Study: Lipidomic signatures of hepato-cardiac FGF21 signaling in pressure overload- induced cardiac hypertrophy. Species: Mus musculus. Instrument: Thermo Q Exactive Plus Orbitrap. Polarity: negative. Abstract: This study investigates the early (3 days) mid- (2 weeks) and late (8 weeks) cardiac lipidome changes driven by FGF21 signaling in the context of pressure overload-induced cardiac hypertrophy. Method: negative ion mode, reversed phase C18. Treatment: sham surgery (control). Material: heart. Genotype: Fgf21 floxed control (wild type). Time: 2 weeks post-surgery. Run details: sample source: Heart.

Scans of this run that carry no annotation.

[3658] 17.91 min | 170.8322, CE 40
61.987 179
92.994 87
102.998 40
104.994 131
120.989 46
124.894 37
127.075 54
142.991 96
151.000 39
170.832 999

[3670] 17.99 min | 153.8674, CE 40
61.987 17
142.818 18
153.868 999

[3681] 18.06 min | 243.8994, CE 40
61.987 999
115.919 110
151.913 23
158.974 22
197.906 220
243.900 247

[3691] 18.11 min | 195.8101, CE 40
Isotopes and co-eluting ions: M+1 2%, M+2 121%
61.987 75
158.846 20
160.841 999
195.810 396

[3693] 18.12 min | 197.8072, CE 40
61.987 125
160.841 343
162.838 999
197.807 571

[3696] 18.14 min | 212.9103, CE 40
68.994 48
112.984 37
118.923 999
173.001 25
192.990 40
197.991 33
212.910 255

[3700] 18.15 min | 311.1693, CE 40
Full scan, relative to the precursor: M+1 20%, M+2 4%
119.049 10
156.891 10
170.003 10
183.011 415
190.889 10
197.026 35
202.992 15
216.009 28
290.985 17
311.169 999

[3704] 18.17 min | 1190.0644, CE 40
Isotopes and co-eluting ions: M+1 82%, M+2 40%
183.101 26
188.821 10
944.984 11
983.361 12
1190.064 999

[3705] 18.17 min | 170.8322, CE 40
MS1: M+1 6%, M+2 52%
56.022 24
61.987 142
92.994 100
104.994 139
120.990 33
142.992 100
170.832 999

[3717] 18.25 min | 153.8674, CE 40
61.987 15
118.898 16
139.131 15
153.868 999

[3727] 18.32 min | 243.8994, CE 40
61.987 999
115.919 177
119.922 22
158.975 28
197.906 197
243.900 197

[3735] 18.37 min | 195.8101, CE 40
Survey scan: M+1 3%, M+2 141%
61.987 40
160.841 999
195.810 371
